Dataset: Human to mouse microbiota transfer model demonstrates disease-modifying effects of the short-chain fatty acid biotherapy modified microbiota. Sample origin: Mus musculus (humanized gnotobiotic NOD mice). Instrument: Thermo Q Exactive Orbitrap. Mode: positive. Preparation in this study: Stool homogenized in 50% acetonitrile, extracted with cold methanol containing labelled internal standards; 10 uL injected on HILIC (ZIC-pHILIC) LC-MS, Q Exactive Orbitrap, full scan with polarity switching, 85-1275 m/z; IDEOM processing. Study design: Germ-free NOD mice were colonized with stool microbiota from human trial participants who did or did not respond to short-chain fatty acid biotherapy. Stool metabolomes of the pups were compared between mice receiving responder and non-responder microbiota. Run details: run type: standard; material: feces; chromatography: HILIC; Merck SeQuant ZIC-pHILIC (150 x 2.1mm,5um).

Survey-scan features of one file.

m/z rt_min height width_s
130.159 8.99 1.4e7 41
132.066 9.10 4.6e5 15
150.113 9.13 3.3e6 16
374.237 9.28 3.1e6 149
375.240 9.34 5.5e5 73
100.112 9.34 4.4e5 9
373.234 9.37 1.5e7 159
298.115 9.37 1.2e6 16
97.991 9.40 7.7e5 82
100.112 9.47 5.5e5 14
349.265 9.51 9.9e5 147
349.767 9.58 4.8e5 92
212.130 9.58 4.2e5 4
141.114 9.59 3.0e6 330
104.071 9.59 1.5e6 132
97.991 9.94 7.8e5 31
181.050 9.96 1.3e6 14
190.108 9.98 7.5e5 230
171.113 10.02 3.9e6 373
168.069 10.02 1.3e6 4
166.073 10.02 7.4e5 4
298.115 10.18 7.2e5 16
86.096 10.23 1.2e6 5
104.071 10.29 1.9e6 42
132.092 10.34 4.9e5 5
194.085 10.36 8.8e5 200
112.087 10.36 4.7e5 55
86.097 10.37 4.3e6 14
212.129 10.37 6.0e5 13
132.102 10.39 6.0e7 14
216.059 10.39 7.8e5 14
282.031 10.39 4.3e5 14
132.112 10.42 5.7e5 9
130.050 10.55 8.1e5 16
239.107 10.59 1.9e6 16
192.139 10.70 1.8e7 43
97.991 10.78 1.0e6 59
274.911 11.01 1.1e6 352
118.086 11.05 1.4e6 19
340.882 11.05 6.4e5 214
